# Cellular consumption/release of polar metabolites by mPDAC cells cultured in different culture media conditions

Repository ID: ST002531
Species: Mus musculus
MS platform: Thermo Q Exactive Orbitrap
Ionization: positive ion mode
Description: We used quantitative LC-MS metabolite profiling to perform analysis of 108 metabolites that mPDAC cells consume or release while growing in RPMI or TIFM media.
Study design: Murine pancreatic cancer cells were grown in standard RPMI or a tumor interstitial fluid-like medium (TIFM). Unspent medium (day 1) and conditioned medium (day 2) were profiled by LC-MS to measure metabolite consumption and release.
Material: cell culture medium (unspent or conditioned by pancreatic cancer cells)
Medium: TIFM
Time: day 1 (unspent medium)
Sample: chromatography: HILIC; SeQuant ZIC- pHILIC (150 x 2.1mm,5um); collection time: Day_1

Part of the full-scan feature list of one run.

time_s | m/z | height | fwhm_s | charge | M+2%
143 | 740.606 | 1.8e5 | 12 | - | -
143 | 496.364 | 1.5e5 | 19 | - | -
143 | 253.155 | 1.4e5 | 69 | - | -
143 | 516.391 | 1.2e5 | 9 | - | -
143 | 536.214 | 9.8e4 | 7 | - | -
143 | 193.144 | 8.6e4 | 6 | - | -
143 | 592.501 | 6.4e4 | 17 | - | -
144 | 156.139 | 4.2e5 | 14 | - | -
144 | 357.280 | 3.4e5 | 12 | - | -
144 | 270.192 | 2.4e5 | 11 | - | -
144 | 320.367 | 2.1e5 | 25 | - | -
144 | 619.528 | 1.7e5 | 29 | - | -
144 | 294.156 | 1.6e5 | 7 | - | -
144 | 219.143 | 1.6e5 | 10 | - | -
144 | 277.165 | 1.4e5 | 7 | - | -
144 | 467.349 | 1.4e5 | 11 | - | -
144 | 253.165 | 1.3e5 | 8 | - | -
144 | 356.373 | 9.3e4 | 69 | - | -
144 | 330.337 | 8.7e4 | 6 | - | -
146 | 294.192 | 3.1e5 | 8 | - | -
146 | 259.155 | 1.9e5 | 10 | - | -
146 | 367.197 | 1.1e5 | 10 | - | -
146 | 497.368 | 1.0e5 | 6 | - | -
146 | 415.283 | 9.5e4 | 11 | - | -
147 | 283.176 | 9.0e5 | 8 | - | -
147 | 384.224 | 3.3e5 | 11 | - | -
147 | 232.155 | 1.3e5 | 8 | - | -
147 | 225.124 | 9.0e4 | 22 | - | -
147 | 326.198 | 7.3e4 | 5 | - | -
147 | 88.743 | 5.5e4 | 7 | - | -
148 | 340.197 | 2.9e5 | 8 | - | -
148 | 215.128 | 2.6e5 | 8 | - | -
148 | 128.107 | 2.6e5 | 8 | - | -
148 | 323.171 | 2.4e5 | 7 | - | -
148 | 185.129 | 2.3e5 | 58 | - | -
148 | 654.439 | 1.7e5 | 8 | - | -
148 | 190.144 | 1.7e5 | 11 | - | -
148 | 520.510 | 1.5e5 | 17 | - | -
148 | 360.363 | 1.2e5 | 41 | - | -
148 | 485.273 | 1.2e5 | 24 | - | -
148 | 230.176 | 1.2e5 | 7 | - | -
148 | 324.202 | 1.0e5 | 6 | - | -
148 | 276.145 | 9.9e4 | 13 | - | -
148 | 638.007 | 9.5e4 | 13 | - | -
148 | 155.107 | 8.8e4 | 25 | - | -
148 | 240.171 | 8.1e4 | 16 | - | -
148 | 453.345 | 7.8e4 | 8 | - | -
148 | 472.442 | 7.1e4 | 12 | - | -
149 | 321.132 | 9.0e5 | 8 | - | -
149 | 316.176 | 8.5e5 | 8 | 1 | -
149 | 200.146 | 3.2e5 | 8 | - | -
149 | 193.134 | 2.6e5 | 27 | - | -
149 | 245.139 | 2.2e5 | 6 | - | -
149 | 236.167 | 2.0e5 | 8 | - | -
149 | 218.156 | 1.8e5 | 4 | - | -
149 | 250.166 | 1.6e5 | 6 | - | -
149 | 121.097 | 1.4e5 | 7 | - | -
149 | 183.102 | 1.4e5 | 18 | - | -
149 | 165.076 | 1.3e5 | 8 | - | -
149 | 309.182 | 1.3e5 | 7 | - | -
149 | 255.121 | 1.1e5 | 6 | - | -
149 | 423.426 | 1.1e5 | 19 | - | -
149 | 210.088 | 1.0e5 | 17 | - | -
149 | 189.149 | 1.0e5 | 6 | - | -
149 | 374.172 | 9.9e4 | 6 | - | -
149 | 196.097 | 8.4e4 | 8 | - | -
149 | 233.139 | 8.0e4 | 7 | - | -
149 | 199.149 | 7.0e4 | 7 | - | -
149 | 428.375 | 6.5e4 | 24 | - | -
149 | 220.134 | 6.5e4 | 29 | - | -
150 | 165.114 | 5.3e5 | 11 | - | -
150 | 173.129 | 3.2e5 | 6 | - | -
150 | 205.147 | 3.2e5 | 7 | - | -
150 | 302.148 | 2.2e5 | 12 | - | -
150 | 280.176 | 2.0e5 | 7 | - | -
150 | 306.182 | 2.0e5 | 11 | - | -
150 | 218.139 | 1.8e5 | 7 | - | -
150 | 335.358 | 1.7e5 | 36 | - | -
150 | 216.160 | 1.3e5 | 8 | - | -
150 | 424.004 | 1.2e5 | 10 | - | -
150 | 145.098 | 1.2e5 | 51 | - | -
150 | 228.124 | 1.1e5 | 31 | - | -
150 | 201.160 | 1.0e5 | 12 | - | -
150 | 133.086 | 1.0e5 | 6 | - | -
150 | 263.150 | 9.4e4 | 5 | - | -
150 | 174.909 | 9.2e4 | 5 | - | -
150 | 320.208 | 8.4e4 | 5 | - | -
150 | 359.096 | 8.3e4 | 5 | - | -
150 | 185.118 | 8.2e4 | 8 | - | -
150 | 131.163 | 8.2e4 | 69 | - | -
150 | 200.129 | 7.7e4 | 10 | - | -
150 | 366.400 | 7.4e4 | 24 | - | -
150 | 212.165 | 7.2e4 | 12 | - | -
150 | 283.167 | 6.6e4 | 10 | - | -
150 | 159.443 | 6.5e4 | 11 | - | -
152 | 261.122 | 8.2e5 | 12 | 1 | -
152 | 184.061 | 5.4e5 | 11 | - | -
152 | 280.166 | 4.8e5 | 14 | 1 | -
152 | 279.145 | 2.7e5 | 7 | - | -
152 | 340.260 | 2.1e5 | 8 | - | -
152 | 266.197 | 2.0e5 | 8 | - | -
152 | 201.113 | 1.8e5 | 11 | - | -
152 | 296.171 | 1.4e5 | 8 | - | -
152 | 202.087 | 1.4e5 | 7 | - | -
152 | 712.579 | 1.3e5 | 19 | - | -
152 | 246.171 | 1.3e5 | 19 | - | -
152 | 739.607 | 1.2e5 | 19 | - | -
152 | 174.113 | 1.1e5 | 14 | - | -
152 | 266.161 | 8.8e4 | 7 | - | -
152 | 100.112 | 8.5e4 | 65 | - | -
152 | 100.076 | 8.2e4 | 28 | - | -
152 | 231.124 | 7.6e4 | 14 | - | -
152 | 166.050 | 7.6e4 | 8 | - | -
153 | 149.119 | 1.9e5 | 12 | - | -
153 | 342.203 | 1.3e5 | 11 | - | -
153 | 216.124 | 7.0e4 | 16 | - | -
153 | 310.239 | 6.5e4 | 13 | - | -
153 | 128.071 | 5.9e4 | 29 | - | -
154 | 194.085 | 8.0e5 | 42 | - | -
154 | 204.124 | 1.7e5 | 16 | - | -
154 | 158.082 | 1.6e5 | 14 | - | -
154 | 247.167 | 8.3e4 | 16 | - | -
154 | 280.155 | 5.7e4 | 11 | - | -
155 | 252.109 | 9.2e5 | 12 | 1 | -
155 | 169.134 | 1.9e5 | 22 | - | -
155 | 127.087 | 1.8e5 | 42 | - | -
155 | 587.342 | 8.5e4 | 8 | - | -
155 | 170.118 | 7.8e4 | 20 | - | -
155 | 139.018 | 5.4e4 | 36 | - | -
156 | 114.092 | 4.1e5 | 14 | - | -
156 | 147.081 | 7.1e4 | 43 | - | -
156 | 276.182 | 6.6e4 | 12 | - | -
156 | 298.091 | 6.5e4 | 10 | - | -
156 | 169.098 | 6.2e4 | 24 | - | -
156 | 213.124 | 5.6e4 | 45 | - | -
156 | 201.088 | 5.4e4 | 40 | - | -
156 | 224.129 | 5.4e4 | 22 | - | -
158 | 190.128 | 3.9e5 | 17 | - | -
158 | 234.078 | 3.9e5 | 39 | - | -
158 | 188.121 | 3.0e5 | 13 | 1 | -
158 | 227.176 | 2.8e5 | 18 | - | -
158 | 491.139 | 1.9e5 | 8 | - | -
158 | 148.097 | 1.3e5 | 50 | - | -
158 | 160.097 | 1.1e5 | 52 | - | -
158 | 159.113 | 8.1e4 | 37 | - | -
158 | 146.111 | 7.5e4 | 11 | - | -
158 | 164.067 | 7.3e4 | 46 | - | -
158 | 195.089 | 7.2e4 | 22 | - | -
158 | 228.077 | 6.9e4 | 12 | - | -
158 | 89.079 | 6.2e4 | 31 | - | -
158 | 279.046 | 5.3e4 | 8 | - | -
158 | 982.277 | 4.9e4 | 17 | - | -
158 | 187.108 | 4.3e4 | 31 | - | -
159 | 203.184 | 2.1e5 | 39 | - | -
159 | 206.139 | 1.1e5 | 22 | - | -
159 | 150.113 | 1.1e5 | 52 | - | -
159 | 188.129 | 9.7e4 | 37 | - | -
159 | 170.129 | 5.9e4 | 31 | - | -
160 | 113.071 | 2.8e5 | 41 | - | -
160 | 273.038 | 8.8e4 | 14 | - | -
160 | 136.043 | 7.5e4 | 47 | - | -
160 | 168.077 | 7.3e4 | 19 | - | -
160 | 246.134 | 5.0e4 | 24 | - | -
160 | 184.109 | 4.9e4 | 28 | - | -
160 | 163.108 | 4.1e4 | 10 | - | -
161 | 152.111 | 5.0e5 | 19 | - | -
161 | 332.332 | 4.9e5 | 74 | - | -
161 | 235.118 | 3.8e4 | 13 | - | -
162 | 172.097 | 1.8e5 | 19 | - | -
162 | 104.067 | 6.5e4 | 18 | - | -
162 | 134.072 | 6.5e4 | 12 | - | -
162 | 112.087 | 6.4e4 | 36 | - | -
162 | 252.145 | 5.1e4 | 22 | - | -
164 | 125.071 | 3.1e5 | 43 | - | -
164 | 137.091 | 1.1e5 | 28 | - | -
164 | 208.065 | 9.0e4 | 17 | - | -
164 | 125.091 | 4.9e4 | 21 | - | -
164 | 314.181 | 4.2e4 | 12 | - | -
165 | 322.911 | 7.9e4 | 47 | - | -
165 | 133.077 | 6.6e4 | 13 | - | -
165 | 130.062 | 5.5e4 | 33 | - | -
165 | 117.066 | 4.6e4 | 48 | - | -
165 | 413.267 | 4.4e4 | 40 | - | -
166 | 180.125 | 1.1e5 | 19 | - | -
166 | 212.106 | 6.4e4 | 10 | - | -
166 | 202.108 | 5.2e4 | 29 | - | -
166 | 183.113 | 4.3e4 | 10 | - | -
166 | 163.098 | 3.9e4 | 13 | - | -
167 | 106.077 | 4.5e4 | 25 | - | -
167 | 434.246 | 4.2e4 | 18 | - | -
167 | 179.127 | 4.1e4 | 24 | - | -
169 | 151.097 | 6.9e5 | 16 | 1 | -
169 | 168.124 | 6.8e5 | 15 | 1 | -
169 | 89.071 | 7.3e4 | 44 | - | -
169 | 232.191 | 4.2e4 | 47 | - | -
169 | 311.139 | 3.8e4 | 17 | - | -
170 | 400.888 | 9.7e4 | 50 | - | -
170 | 199.108 | 5.1e4 | 46 | - | -
170 | 164.092 | 4.9e4 | 48 | - | -
170 | 152.071 | 3.9e4 | 15 | - | -
171 | 311.130 | 3.1e5 | 17 | - | -
171 | 221.101 | 8.2e4 | 11 | - | -
171 | 213.074 | 5.2e4 | 17 | - | -
171 | 293.157 | 3.8e4 | 10 | - | -
172 | 294.207 | 1.1e5 | 28 | - | -
173 | 310.132 | 1.4e5 | 17 | - | -
173 | 148.118 | 1.1e5 | 40 | - | -
173 | 214.254 | 9.5e4 | 28 | - | -
173 | 413.109 | 8.3e4 | 18 | - | -
173 | 90.055 | 4.3e4 | 21 | - | -
173 | 132.066 | 4.2e4 | 50 | - | -
173 | 444.896 | 4.1e4 | 42 | - | -
175 | 308.131 | 5.4e5 | 17 | - | -
175 | 141.079 | 4.2e5 | 16 | - | -
175 | 154.045 | 9.4e4 | 59 | - | -
175 | 143.155 | 9.1e4 | 48 | - | -
175 | 134.082 | 7.7e4 | 57 | - | -
177 | 156.077 | 1.1e5 | 41 | - | -
177 | 74.060 | 3.9e4 | 22 | - | -
178 | 281.150 | 7.9e4 | 17 | - | -
178 | 220.150 | 5.8e4 | 10 | - | -
179 | 208.155 | 2.1e5 | 16 | - | -
179 | 522.874 | 4.3e4 | 46 | - | -
181 | 99.056 | 2.3e5 | 74 | - | -
181 | 159.506 | 4.6e4 | 13 | - | -
183 | 196.071 | 1.2e5 | 22 | - | -
183 | 175.109 | 1.1e5 | 21 | - | -
183 | 185.093 | 9.2e4 | 56 | - | -
184 | 139.051 | 5.6e4 | 10 | - | -
186 | 149.102 | 2.1e5 | 19 | - | -
186 | 174.128 | 4.1e4 | 28 | - | -
187 | 458.236 | 5.0e4 | 24 | - | -
187 | 212.085 | 4.8e4 | 5 | - | -
187 | 115.123 | 4.7e4 | 48 | - | -
187 | 104.068 | 4.7e4 | 19 | - | -
187 | 437.433 | 4.4e4 | 6 | - | -
188 | 438.437 | 1.9e5 | 8 | - | -
188 | 472.442 | 7.3e4 | 10 | - | -
188 | 306.301 | 4.1e4 | 13 | - | -
188 | 503.379 | 4.0e4 | 10 | - | -
188 | 642.604 | 3.9e4 | 13 | - | -
188 | 457.431 | 3.9e4 | 16 | - | -
189 | 102.128 | 5.5e4 | 51 | - | -
189 | 420.426 | 4.3e4 | 27 | - | -
189 | 192.139 | 4.1e4 | 41 | - | -
190 | 355.285 | 4.4e4 | 11 | - | -
190 | 278.212 | 3.7e4 | 38 | - | -
193 | 340.349 | 6.2e4 | 56 | - | -
193 | 424.007 | 4.6e4 | 11 | - | -
194 | 123.051 | 1.8e5 | 7 | - | -
194 | 630.619 | 8.2e4 | 19 | - | -
194 | 648.464 | 6.0e4 | 34 | - | -
194 | 117.447 | 4.0e4 | 7 | - | -
195 | 483.410 | 4.6e4 | 27 | - | -
195 | 326.197 | 4.5e4 | 51 | - | -
196 | 171.138 | 6.3e4 | 24 | - | -
196 | 521.514 | 5.8e4 | 22 | - | -
196 | 163.076 | 4.7e4 | 54 | - | -
196 | 844.728 | 4.0e4 | 17 | - | -
198 | 129.080 | 7.0e4 | 11 | - | -
198 | 452.396 | 6.2e4 | 34 | - | -
198 | 840.697 | 6.0e4 | 51 | - | -
198 | 158.097 | 5.7e4 | 54 | - | -
198 | 307.097 | 4.3e4 | 12 | - | -
198 | 727.632 | 4.3e4 | 24 | - | -
198 | 553.838 | 3.8e4 | 8 | - | -
199 | 275.278 | 4.0e4 | 25 | - | -
200 | 700.628 | 2.6e5 | 31 | 1 | -
200 | 149.060 | 5.6e4 | 46 | - | -
200 | 434.245 | 4.3e4 | 21 | - | -
200 | 137.046 | 3.9e4 | 13 | - | -
200 | 250.179 | 3.7e4 | 36 | - | -
201 | 401.248 | 4.1e4 | 25 | - | -
201 | 334.312 | 3.9e4 | 21 | - | -
202 | 108.069 | 5.4e4 | 56 | - | -
202 | 820.678 | 4.2e4 | 6 | - | -
204 | 168.139 | 1.5e5 | 71 | - | -
204 | 264.160 | 5.5e4 | 27 | - | -
204 | 540.537 | 5.4e4 | 16 | - | -
204 | 254.176 | 4.4e4 | 12 | - | -
204 | 330.203 | 4.2e4 | 34 | - | -
204 | 272.151 | 4.0e4 | 36 | - | -
204 | 135.115 | 3.9e4 | 47 | - | -
204 | 366.374 | 3.8e4 | 48 | - | -
205 | 144.102 | 1.3e5 | 28 | - | -
205 | 208.128 | 8.3e4 | 47 | - | -
205 | 383.219 | 7.3e4 | 31 | - | -
205 | 200.129 | 5.2e4 | 25 | - | -
205 | 135.104 | 5.0e4 | 7 | - | -
205 | 354.286 | 5.0e4 | 15 | - | -
205 | 227.201 | 4.2e4 | 40 | - | -
205 | 208.109 | 3.9e4 | 22 | - | -
205 | 814.690 | 3.7e4 | 35 | - | -
206 | 277.200 | 1.8e5 | 58 | - | -
206 | 186.149 | 5.6e4 | 21 | - | -
206 | 238.200 | 5.0e4 | 38 | - | -
206 | 117.448 | 4.9e4 | 12 | - | -
206 | 142.123 | 4.6e4 | 51 | - | -
207 | 284.332 | 2.2e5 | 65 | - | -
207 | 262.145 | 1.8e5 | 10 | - | -
207 | 210.088 | 1.0e5 | 16 | - | -
207 | 240.171 | 8.2e4 | 8 | - | -
207 | 259.191 | 7.4e4 | 56 | - | -
207 | 212.165 | 6.2e4 | 7 | - | -
207 | 292.015 | 5.4e4 | 10 | - | -
207 | 540.449 | 4.5e4 | 22 | - | -
207 | 268.015 | 4.4e4 | 33 | - | -
207 | 169.123 | 3.7e4 | 22 | - | -
208 | 90.055 | 2.9e5 | 10 | - | -
208 | 92.062 | 2.1e5 | 7 | - | -
208 | 230.141 | 2.1e5 | 59 | - | -
208 | 189.149 | 7.2e4 | 25 | - | -
210 | 151.097 | 7.5e5 | 8 | - | -
210 | 304.301 | 6.8e5 | 51 | 1 | -
210 | 169.134 | 6.2e5 | 8 | - | -
210 | 168.124 | 6.0e5 | 8 | - | -
210 | 252.109 | 4.7e5 | 6 | - | -
210 | 280.166 | 4.5e5 | 20 | - | -
210 | 104.107 | 3.4e5 | 23 | - | -
210 | 180.125 | 3.2e5 | 11 | - | -
210 | 413.108 | 2.9e5 | 10 | - | -
210 | 205.147 | 2.6e5 | 7 | - | -
210 | 256.132 | 1.8e5 | 7 | - | -
210 | 647.460 | 1.7e5 | 17 | - | -
210 | 94.053 | 1.3e5 | 10 | - | -
210 | 304.372 | 1.2e5 | 19 | - | -
211 | 166.098 | 7.1e5 | 30 | - | -
211 | 127.087 | 6.7e5 | 7 | - | -
211 | 361.188 | 5.6e5 | 6 | - | -
211 | 159.507 | 4.9e5 | 8 | - | -
211 | 162.113 | 4.6e5 | 26 | - | -
211 | 208.065 | 4.0e5 | 7 | - | -
211 | 204.124 | 3.4e5 | 11 | - | -
211 | 220.150 | 2.9e5 | 7 | - | -
211 | 165.106 | 2.8e5 | 4 | - | -
211 | 130.088 | 2.5e5 | 7 | - | -
211 | 306.182 | 2.5e5 | 10 | - | -
211 | 92.482 | 2.4e5 | 6 | - | -
211 | 100.076 | 2.3e5 | 7 | - | -
211 | 194.082 | 2.2e5 | 7 | - | -
211 | 159.511 | 2.2e5 | 10 | - | -
211 | 293.158 | 2.0e5 | 7 | - | -
211 | 312.403 | 1.8e5 | 7 | - | -
211 | 98.845 | 1.8e5 | 7 | - | -
211 | 274.202 | 1.7e5 | 10 | - | -
211 | 85.225 | 1.7e5 | 5 | - | -
211 | 276.181 | 1.7e5 | 8 | - | -
211 | 679.481 | 1.6e5 | 7 | - | -
211 | 247.167 | 1.6e5 | 10 | - | -
211 | 246.171 | 1.6e5 | 8 | - | -
211 | 87.603 | 1.5e5 | 7 | - | -
211 | 102.889 | 1.4e5 | 8 | - | -
211 | 81.563 | 1.4e5 | 7 | - | -
211 | 156.077 | 1.3e5 | 94 | - | -
211 | 85.261 | 1.2e5 | 8 | - | -
212 | 79.042 | 7.9e5 | 6 | - | -
212 | 80.050 | 7.4e5 | 7 | - | -
212 | 310.132 | 4.9e5 | 7 | - | -
212 | 119.061 | 4.3e5 | 6 | - | -
212 | 102.093 | 4.3e5 | 6 | - | -
212 | 127.069 | 4.0e5 | 10 | - | -
212 | 865.316 | 3.9e5 | 7 | - | -
212 | 283.123 | 3.9e5 | 7 | - | -
212 | 167.093 | 3.7e5 | 6 | - | -
212 | 460.391 | 3.6e5 | 6 | - | -
212 | 335.010 | 3.4e5 | 5 | - | -
212 | 294.445 | 3.1e5 | 7 | - | -
212 | 424.006 | 3.0e5 | 7 | - | -
212 | 662.514 | 2.9e5 | 11 | - | -
212 | 229.200 | 2.8e5 | 7 | - | -
212 | 159.447 | 2.8e5 | 6 | - | -
212 | 78.034 | 2.8e5 | 6 | - | -
212 | 117.447 | 2.6e5 | 5 | - | -
212 | 350.414 | 2.5e5 | 7 | - | -
212 | 128.709 | 2.4e5 | 4 | - | -
212 | 271.361 | 2.3e5 | 7 | - | -
212 | 250.889 | 2.3e5 | 7 | - | -
212 | 159.564 | 2.3e5 | 8 | - | -
212 | 256.781 | 2.3e5 | 7 | - | -
212 | 586.861 | 2.2e5 | 5 | - | -
212 | 84.059 | 2.2e5 | 6 | - | -
212 | 149.337 | 2.1e5 | 7 | - | -
212 | 232.649 | 2.1e5 | 6 | - | -
212 | 211.764 | 2.1e5 | 6 | - | -
212 | 216.327 | 2.1e5 | 6 | - | -
212 | 221.040 | 2.1e5 | 6 | - | -
212 | 230.176 | 2.0e5 | 7 | - | -
212 | 108.151 | 2.0e5 | 8 | - | -
212 | 184.731 | 1.9e5 | 11 | - | -
212 | 411.564 | 1.9e5 | 8 | - | -
212 | 188.446 | 1.9e5 | 8 | - | -
212 | 311.139 | 1.9e5 | 6 | - | -
212 | 235.120 | 1.8e5 | 7 | - | -
212 | 109.809 | 1.8e5 | 6 | - | -
212 | 104.427 | 1.8e5 | 7 | - | -
212 | 119.329 | 1.8e5 | 6 | - | -
212 | 136.105 | 1.7e5 | 7 | - | -
212 | 107.609 | 1.7e5 | 7 | - | -
212 | 264.962 | 1.7e5 | 6 | - | -
212 | 90.042 | 1.7e5 | 5 | - | -
